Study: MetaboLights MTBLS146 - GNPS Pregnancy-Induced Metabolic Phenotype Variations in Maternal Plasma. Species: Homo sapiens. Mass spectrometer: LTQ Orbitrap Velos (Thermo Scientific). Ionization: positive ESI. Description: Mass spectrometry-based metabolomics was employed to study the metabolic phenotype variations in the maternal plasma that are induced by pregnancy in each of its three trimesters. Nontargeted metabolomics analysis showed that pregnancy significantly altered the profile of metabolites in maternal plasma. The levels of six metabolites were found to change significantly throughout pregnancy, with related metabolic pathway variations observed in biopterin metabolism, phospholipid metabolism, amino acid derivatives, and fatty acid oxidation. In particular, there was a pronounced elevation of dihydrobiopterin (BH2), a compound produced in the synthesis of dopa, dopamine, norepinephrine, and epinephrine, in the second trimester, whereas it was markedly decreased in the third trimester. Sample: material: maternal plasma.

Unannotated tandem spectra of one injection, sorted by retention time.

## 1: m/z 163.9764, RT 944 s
117.9906 17
132.0049 100
133.9737 46
135.1270 3

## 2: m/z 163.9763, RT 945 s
118.0032 16
131.9504 100
133.9676 45

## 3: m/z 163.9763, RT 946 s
117.9962 18
131.9489 100
133.9499 45
135.0886 3

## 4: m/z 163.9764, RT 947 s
118.0024 17
131.9479 100
133.9688 44
135.1013 3

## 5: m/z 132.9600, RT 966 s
87.0120 10
88.9691 100
101.0323 28
105.0287 6

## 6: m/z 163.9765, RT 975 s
118.0117 19
131.9598 100
133.9958 45
135.0299 3

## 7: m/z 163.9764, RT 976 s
117.9841 19
131.9460 100
133.9409 44

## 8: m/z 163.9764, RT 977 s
118.0409 19
131.9912 100
133.9947 45

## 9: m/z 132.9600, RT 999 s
86.0975 6
87.0272 10
88.0787 3
88.9621 100
89.9261 3
101.0113 24
105.0570 5

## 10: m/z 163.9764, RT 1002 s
117.9731 17
131.9453 100
133.9548 43

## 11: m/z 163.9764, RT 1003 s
117.9583 21
131.9324 100
133.9526 48

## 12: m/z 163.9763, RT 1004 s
117.9667 16
131.9264 100
133.9301 45

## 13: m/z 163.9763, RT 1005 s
117.9624 18
131.9574 100
133.9353 44

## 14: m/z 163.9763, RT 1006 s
118.0125 19
131.9969 100
133.9757 49

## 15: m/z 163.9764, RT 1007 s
118.0159 17
131.9635 100
133.9766 53
135.0277 3

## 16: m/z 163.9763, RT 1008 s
118.0194 18
131.9838 100
133.0049 3
133.9847 50

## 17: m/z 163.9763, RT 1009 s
118.0078 23
131.9601 100
133.9841 49

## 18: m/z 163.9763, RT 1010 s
117.9808 18
131.9213 100
133.9714 47

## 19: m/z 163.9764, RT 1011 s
118.0166 20
132.0024 100
133.9973 50

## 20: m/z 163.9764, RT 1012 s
118.0134 18
131.9168 100
133.9774 48

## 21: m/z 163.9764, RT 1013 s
117.9967 17
131.9595 100
133.9753 45

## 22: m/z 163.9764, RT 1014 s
117.9724 19
131.9647 100
133.9510 47

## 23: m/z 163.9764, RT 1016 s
118.0202 19
131.9597 100
133.9956 47

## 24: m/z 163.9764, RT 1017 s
117.9980 18
131.9920 100
133.9769 47

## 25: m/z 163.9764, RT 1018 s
117.9678 19
131.9570 100
132.9803 3
133.9718 45

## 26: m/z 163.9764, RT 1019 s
118.0246 18
131.9502 100
133.9843 49

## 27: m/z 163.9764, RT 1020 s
117.9631 18
131.9479 100
133.9508 47

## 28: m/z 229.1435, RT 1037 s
111.1142 7
129.0820 38
141.1016 5
147.0676 51
193.0948 11
197.0441 8
211.1265 100

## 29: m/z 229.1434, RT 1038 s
83.1090 5
101.1143 3
111.0887 8
129.0654 36
141.1259 4
147.0885 45
193.1209 11
197.0328 5
211.1380 100
211.7963 4

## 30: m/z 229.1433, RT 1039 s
83.1029 5
111.0563 9
129.0504 36
141.1441 5
147.0639 50
193.0846 12
197.0866 5
211.1205 100

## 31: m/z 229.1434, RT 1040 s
111.1172 6
129.0947 36
141.1414 4
147.0960 45
193.1586 13
197.0632 5
211.1639 100

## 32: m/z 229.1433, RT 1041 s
111.1110 7
129.1232 38
141.1322 5
147.0841 43
193.1549 13
211.1803 100

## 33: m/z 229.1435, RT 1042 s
83.1134 4
111.1487 7
129.1100 38
141.1011 4
147.0400 42
193.1043 13
197.0293 5
211.1260 100

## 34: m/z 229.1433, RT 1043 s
111.0601 7
129.0443 41
141.1755 5
147.0441 48
193.1175 12
197.0385 5
211.0826 100

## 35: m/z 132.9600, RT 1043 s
87.0655 10
88.1101 4
88.9930 100
90.0680 3
101.0304 25

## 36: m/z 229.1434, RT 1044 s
111.0977 7
129.1024 36
141.1279 6
147.0845 45
193.1508 12
197.0887 5
211.1476 100

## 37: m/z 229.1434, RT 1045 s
83.1108 4
111.1074 7
129.0749 37
141.0904 4
147.0617 46
193.1437 12
197.0552 5
211.1416 100

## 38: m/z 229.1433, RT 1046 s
83.0901 4
111.0424 8
129.0407 37
141.1017 5
147.0285 42
193.0848 11
197.0151 4
211.0896 100

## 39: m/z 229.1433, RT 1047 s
83.1080 5
111.0616 7
129.0645 39
141.1254 5
147.0327 47
193.1042 11
197.0396 4
211.1106 100

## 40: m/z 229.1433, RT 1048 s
83.1075 5
101.1233 3
111.0966 7
129.0734 38
147.0449 42
193.0894 11
197.0409 3
211.1145 100

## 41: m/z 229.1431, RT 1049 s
111.0671 8
129.0827 44
147.0572 51
193.1257 12
197.0441 4
211.1112 100
211.7737 4

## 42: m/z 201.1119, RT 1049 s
101.1204 4
111.1023 30
129.0620 96
147.1306 7
169.0318 6
183.0853 100

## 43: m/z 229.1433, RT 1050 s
83.0943 5
111.0724 7
129.0603 35
141.1721 5
147.0296 44
193.0709 11
197.0720 3
211.1109 100

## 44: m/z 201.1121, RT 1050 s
101.1259 5
111.1081 31
129.0958 99
147.1093 7
153.0965 3
168.9774 5
183.1303 100

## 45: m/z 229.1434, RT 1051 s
111.0690 7
129.0414 37
141.1199 4
147.0966 47
193.1210 12
211.1130 100

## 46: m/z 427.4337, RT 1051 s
338.7980 4
339.7033 100
357.4336 8
396.1787 27
413.3932 8

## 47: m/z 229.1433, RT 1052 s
111.0613 8
129.0568 40
141.0946 5
147.0787 46
187.1523 3
193.1189 13
197.0081 4
211.1022 100
211.8329 3

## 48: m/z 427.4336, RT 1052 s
340.1192 100
357.4376 25
396.1163 97
413.3794 25
414.3889 3

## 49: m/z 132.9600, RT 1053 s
86.1105 5
87.0212 10
88.0398 4
89.0265 100
101.0351 19
105.0674 9
115.0608 4

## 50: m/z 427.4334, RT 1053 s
340.1218 31
395.6974 100
413.3947 7

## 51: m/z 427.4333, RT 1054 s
339.7438 94
395.6971 100
413.4152 7
